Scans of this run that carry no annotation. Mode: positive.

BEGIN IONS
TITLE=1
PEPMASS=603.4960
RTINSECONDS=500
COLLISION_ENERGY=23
603.4949 100
END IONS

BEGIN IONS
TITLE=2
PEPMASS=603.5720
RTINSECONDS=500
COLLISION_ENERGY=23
603.4951 100
END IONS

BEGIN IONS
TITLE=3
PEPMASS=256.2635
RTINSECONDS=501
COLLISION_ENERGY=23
256.1849 1
256.2632 100
END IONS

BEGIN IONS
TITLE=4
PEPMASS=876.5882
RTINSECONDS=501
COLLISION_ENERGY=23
184.0738 4
361.2736 100
378.2767 18
502.2924 5
552.2694 10
597.5236 7
808.5841 3
END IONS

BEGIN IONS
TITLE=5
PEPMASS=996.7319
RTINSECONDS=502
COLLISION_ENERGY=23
996.7316 100
END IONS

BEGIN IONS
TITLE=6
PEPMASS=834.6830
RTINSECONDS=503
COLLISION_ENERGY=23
184.0732 100
185.0769 12
652.5993 16
747.4894 6
776.5923 63
834.6759 53
END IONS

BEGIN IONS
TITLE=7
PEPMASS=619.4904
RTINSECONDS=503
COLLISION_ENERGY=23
619.4897 100
END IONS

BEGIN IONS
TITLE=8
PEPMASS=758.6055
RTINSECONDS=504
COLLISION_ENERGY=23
184.0733 100
239.0953 7
281.0507 11
299.0617 32
355.0701 14
359.0287 11
415.0361 12
429.0891 19
503.1075 15
617.5867 82
END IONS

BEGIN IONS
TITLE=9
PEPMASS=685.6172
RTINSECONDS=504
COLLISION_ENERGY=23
88.1120 37
239.0955 21
355.0701 55
356.0703 42
357.0671 19
359.0283 33
360.0284 27
429.0885 70
430.0891 100
431.0866 54
END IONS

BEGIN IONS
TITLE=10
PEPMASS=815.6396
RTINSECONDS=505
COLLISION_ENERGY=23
184.0732 100
185.0769 19
186.0775 5
END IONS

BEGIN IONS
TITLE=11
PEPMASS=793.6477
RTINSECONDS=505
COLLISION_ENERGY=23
184.0732 100
793.6542 22
END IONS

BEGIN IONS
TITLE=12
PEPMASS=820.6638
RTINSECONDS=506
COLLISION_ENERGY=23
184.0732 4
820.6628 100
END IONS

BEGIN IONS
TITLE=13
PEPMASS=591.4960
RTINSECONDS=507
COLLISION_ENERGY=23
591.4958 100
END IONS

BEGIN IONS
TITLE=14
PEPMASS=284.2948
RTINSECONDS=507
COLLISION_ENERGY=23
284.2946 100
END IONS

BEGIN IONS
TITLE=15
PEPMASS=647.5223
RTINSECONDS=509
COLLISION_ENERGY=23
264.2684 1
647.5215 100
END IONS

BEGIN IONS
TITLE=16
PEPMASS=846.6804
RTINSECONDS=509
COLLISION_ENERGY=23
184.0732 2
661.6117 1
846.6783 100
END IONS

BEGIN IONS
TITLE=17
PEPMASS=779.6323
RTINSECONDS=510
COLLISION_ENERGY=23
184.0732 100
779.6310 24
END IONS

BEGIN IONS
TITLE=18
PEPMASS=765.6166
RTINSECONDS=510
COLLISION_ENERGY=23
102.1276 4
184.0731 100
765.6152 25
END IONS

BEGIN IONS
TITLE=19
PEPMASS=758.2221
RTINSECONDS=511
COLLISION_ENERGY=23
184.0732 65
221.0843 18
239.0949 16
281.0510 39
299.0617 100
355.0698 41
359.0284 34
415.0365 42
429.0886 61
503.1072 52
END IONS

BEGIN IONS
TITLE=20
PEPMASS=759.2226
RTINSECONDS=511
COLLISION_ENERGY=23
184.0733 100
281.0509 30
299.0616 81
300.0621 43
355.0699 28
359.0284 27
416.0370 29
429.0888 31
430.0891 43
504.1078 47
END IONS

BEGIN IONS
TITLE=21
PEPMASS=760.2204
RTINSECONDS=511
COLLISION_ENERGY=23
184.0731 100
281.0510 5
299.0616 14
300.0617 6
301.0588 7
355.0699 5
417.0344 5
429.0886 6
431.0866 8
505.1055 9
END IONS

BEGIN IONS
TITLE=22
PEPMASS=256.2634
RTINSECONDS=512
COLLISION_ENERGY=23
256.2632 100
END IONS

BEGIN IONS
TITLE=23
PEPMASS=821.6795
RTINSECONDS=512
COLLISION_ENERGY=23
184.0731 100
821.6727 49
END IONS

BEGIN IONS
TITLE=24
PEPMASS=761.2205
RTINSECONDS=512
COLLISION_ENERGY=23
184.0732 100
185.0770 4
299.0615 4
300.0619 3
506.1053 3
END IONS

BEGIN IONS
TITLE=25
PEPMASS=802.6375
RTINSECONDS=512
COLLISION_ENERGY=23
184.0732 100
185.0769 10
END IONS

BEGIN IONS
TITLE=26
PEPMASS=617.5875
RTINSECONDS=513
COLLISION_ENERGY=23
330.3048 100
332.3214 96
582.5493 94
END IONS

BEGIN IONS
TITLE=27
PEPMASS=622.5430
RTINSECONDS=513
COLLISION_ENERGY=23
338.3419 1
622.5424 100
END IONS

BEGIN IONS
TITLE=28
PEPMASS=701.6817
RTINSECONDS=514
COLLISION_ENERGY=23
81.9209 11
102.1277 100
189.0392 12
216.9025 12
325.2740 51
325.8554 11
339.2892 22
378.2758 12
390.1298 11
545.1284 12
END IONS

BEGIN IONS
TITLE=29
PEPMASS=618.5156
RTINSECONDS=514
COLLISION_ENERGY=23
583.5524 1
618.5151 100
END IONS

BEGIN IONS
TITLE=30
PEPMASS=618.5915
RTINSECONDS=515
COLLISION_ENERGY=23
583.5497 100
END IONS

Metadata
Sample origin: Homo sapiens
MS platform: Thermo Orbitrap Exploris 240
Study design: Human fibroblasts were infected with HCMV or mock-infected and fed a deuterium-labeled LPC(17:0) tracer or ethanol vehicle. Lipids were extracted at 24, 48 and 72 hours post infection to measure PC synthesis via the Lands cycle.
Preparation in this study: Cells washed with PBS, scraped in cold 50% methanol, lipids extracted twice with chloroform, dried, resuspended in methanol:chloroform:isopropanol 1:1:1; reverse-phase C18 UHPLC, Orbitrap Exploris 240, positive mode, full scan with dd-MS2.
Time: 72 hours post infection
Treatment: HCMV infection (TB40/E-GFP)
Strain: HFF-hTERT fibroblasts
Material: cultured fibroblast cells
Dataset: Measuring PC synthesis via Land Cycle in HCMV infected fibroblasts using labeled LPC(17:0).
